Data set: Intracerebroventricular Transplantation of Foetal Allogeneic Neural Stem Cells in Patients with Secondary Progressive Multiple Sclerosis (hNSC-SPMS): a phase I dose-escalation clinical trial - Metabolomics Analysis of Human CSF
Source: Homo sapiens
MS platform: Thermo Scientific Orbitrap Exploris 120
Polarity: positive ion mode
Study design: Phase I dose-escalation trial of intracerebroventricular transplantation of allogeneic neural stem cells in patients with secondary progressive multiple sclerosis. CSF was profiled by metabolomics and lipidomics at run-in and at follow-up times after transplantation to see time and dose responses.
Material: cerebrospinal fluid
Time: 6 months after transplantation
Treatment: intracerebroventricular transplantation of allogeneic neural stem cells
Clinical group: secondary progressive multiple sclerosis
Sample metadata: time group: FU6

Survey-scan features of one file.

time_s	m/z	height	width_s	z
113	126.9721	5.6e4	14	-
113	149.1173	6.0e5	1	-
113	111.5193	3.7e5	11	-
113	274.1416	3.5e5	1	-
113	243.1201	2.6e5	1	-
113	221.0784	1.3e5	2	-
113	169.0860	1.1e5	4	-
113	224.1258	1.1e5	2	-
113	126.0551	7.1e4	9	-
113	201.1121	6.3e4	6	-
113	147.0309	6.1e4	4	-
113	112.0181	8.7e5	19	-
113	212.1257	7.3e5	1	-
113	329.1595	5.9e5	16	1
113	323.1234	4.9e5	1	-
113	271.2268	3.4e5	14	1
113	301.1257	2.9e5	2	-
113	361.2222	2.8e5	14	-
113	343.2115	2.6e5	15	-
113	236.1257	2.5e5	1	-
113	209.1285	1.9e5	2	-
113	251.1252	1.9e5	6	-
113	269.2112	1.7e5	18	-
113	90.0085	1.6e5	4	-
113	170.0964	1.5e5	18	-
113	156.9906	1.5e5	10	-
113	115.9643	1.5e5	8	-
113	192.9762	1.5e5	7	-
113	297.2425	1.3e5	19	-
113	256.2635	1.3e5	14	-
113	283.2632	1.3e5	14	-
113	99.0122	1.1e5	5	-
113	214.1440	9.8e4	3	-
113	143.0340	9.5e4	5	-
113	115.0157	9.4e4	7	-
113	521.1356	9.3e4	16	-
113	143.1068	8.7e4	4	-
113	862.8512	8.6e4	3	-
113	124.0394	8.0e4	9	-
113	95.0857	7.3e4	2	-
113	282.2792	6.7e4	15	-
113	223.1806	5.3e4	2	-
113	118.0500	5.3e4	8	-
113	155.9927	5.0e4	2	-
113	119.0857	4.9e5	3	-
113	287.1465	4.9e5	1	-
113	210.0891	3.5e5	2	-
113	217.1911	2.9e5	2	-
113	154.5565	2.8e5	1	-
113	137.0962	2.8e5	1	-
113	272.0580	2.1e5	1	-
113	131.9743	2.1e5	10	-
113	195.1126	1.8e5	2	-
113	144.0656	1.6e5	12	-
113	128.0707	1.5e5	6	-
113	93.5039	1.5e5	8	-
113	520.1391	1.3e5	19	-
113	365.2413	1.1e5	2	-
113	766.9808	9.1e4	2	3
113	157.9885	8.1e4	5	-
113	136.0619	8.0e4	11	-
113	158.9861	7.6e4	6	-
113	146.0811	6.5e4	12	-
113	185.1536	6.4e4	5	-
113	160.0968	6.4e4	2	-
113	87.0918	6.3e4	8	-
113	130.0500	5.8e4	10	-
113	595.1561	5.7e4	15	-
113	668.1774	5.4e4	15	-
113	158.0812	5.4e4	7	-
113	115.0391	5.2e4	3	-
114	215.1254	5.9e5	2	-
114	317.1935	2.6e5	1	-
114	99.0138	2.5e5	2	-
114	123.9645	2.1e5	15	-
114	299.2581	1.8e5	15	-
114	210.1476	1.2e5	2	-
114	68.9935	1.1e5	13	-
114	265.1045	9.5e4	5	-
114	165.0910	6.5e4	5	-
114	193.1223	6.5e4	5	-
114	217.1798	6.1e4	3	-
114	125.0962	6.1e4	7	-
114	84.0445	3.4e5	6	-
114	83.0605	2.4e5	3	-
114	102.0552	1.8e5	8	-
114	127.1119	1.5e5	4	-
114	195.9934	1.5e5	13	-
114	303.0585	1.1e5	5	-
114	344.2149	6.1e4	12	-
114	225.0605	5.9e4	7	-
114	210.1489	5.1e4	2	-
114	223.1693	1.5e5	1	-
114	225.1094	1.4e5	1	-
114	132.1020	1.2e5	13	-
114	103.5078	1.2e5	6	-
114	153.0910	1.2e5	3	-
114	230.1751	1.1e5	2	-
114	862.7275	1.0e5	2	-
114	281.1723	9.4e4	5	-
114	152.9949	9.2e4	11	-
114	94.5024	8.8e4	7	-
114	311.1465	6.9e4	4	-
114	199.0966	6.6e4	4	-
114	271.1516	6.9e5	1	-
114	193.0836	2.7e5	1	-
114	137.1326	2.6e5	1	-
114	243.1567	1.9e5	1	-
114	114.0173	1.7e5	8	-
114	153.1274	1.1e5	2	-
114	171.1015	9.7e4	6	-
114	188.1280	8.9e4	2	-
114	253.1043	8.4e4	2	-
115	206.1151	9.1e5	1	-
115	246.2428	7.5e5	1	-
115	248.1257	7.3e5	1	-
115	175.0341	5.7e5	3	-
115	184.1332	4.1e5	1	-
115	441.2461	2.8e5	2	1
115	322.1861	1.9e5	1	-
115	88.5092	1.7e5	15	-
115	594.1583	9.2e4	15	-
115	311.0091	8.4e4	2	-
115	285.1307	6.6e4	2	-
115	195.1227	6.1e4	4	-
115	325.1623	5.0e4	8	-
115	268.1519	2.7e5	2	-
115	112.5198	1.1e5	6	-
115	116.0152	7.9e4	7	-
115	104.5072	7.5e4	6	-
115	285.2040	7.2e4	2	-
115	223.0939	6.3e4	4	-
115	95.5018	6.0e4	4	-
115	406.0645	5.9e5	1	-
115	198.1488	5.0e5	1	-
115	171.0140	3.1e5	1	-
115	171.0992	3.1e5	1	-
115	194.0300	2.8e5	1	-
115	172.9563	2.0e5	10	-
115	163.0390	1.6e5	1	-
115	269.1359	1.3e5	1	-
115	265.1408	1.3e5	6	-
115	327.2167	1.2e5	1	-
115	174.0292	5.7e4	7	-
115	309.1308	5.6e4	6	-
115	339.1415	5.3e4	2	-
116	250.1414	5.5e5	1	-
116	140.0683	3.8e5	12	-
116	228.1594	2.4e5	1	-
116	131.5336	1.8e5	17	-
116	235.0940	1.4e5	4	-
116	197.0000	1.3e5	1	-
116	291.1957	1.0e5	1	-
116	112.5279	9.4e4	12	-
116	277.1046	6.9e4	3	-
116	225.1486	6.5e4	5	-
116	138.0550	5.3e4	1	-
116	267.1566	3.8e5	2	-
116	153.0546	3.6e5	1	-
116	367.2092	2.9e5	2	-
116	118.5278	2.4e5	16	-
116	287.0173	1.4e5	2	-
116	225.0429	1.3e5	1	-
116	227.1642	1.0e5	2	-
116	185.1172	8.8e4	3	-
116	145.1223	8.4e4	4	-
116	226.1802	8.2e4	1	-
116	145.9792	6.0e4	14	-
116	218.0424	3.6e5	1	-
116	345.2272	3.5e5	1	-
116	239.1616	1.2e5	3	-
116	352.2458	8.1e4	1	-
116	168.0550	7.4e5	1	-
116	177.0398	6.6e5	1	-
116	202.1802	6.4e5	1	-
116	90.9768	6.2e5	1	-
116	150.0445	5.5e5	1	-
116	302.0200	4.1e5	1	-
116	224.1621	4.1e5	1	-
116	191.0709	3.9e5	1	-
116	140.1071	3.2e5	1	-
116	159.9692	3.0e5	2	-
116	383.2177	2.7e5	1	-
116	151.0241	2.1e5	1	-
116	199.1693	1.9e5	2	-
116	135.0030	1.8e5	1	-
116	283.0304	1.7e5	2	-
116	207.0867	1.5e5	1	-
116	341.0335	1.3e5	2	-
116	295.1900	1.2e5	1	-
116	113.0169	1.2e5	16	-
116	180.9898	1.2e5	2	-
116	184.1696	1.1e5	1	-
116	186.9809	9.9e4	2	-
116	181.9882	9.8e4	1	-
116	139.9880	8.4e4	11	-
116	345.1884	6.8e4	2	-
116	269.1384	6.3e4	1	-
116	174.9534	6.0e4	9	-
116	183.9876	5.4e4	3	-
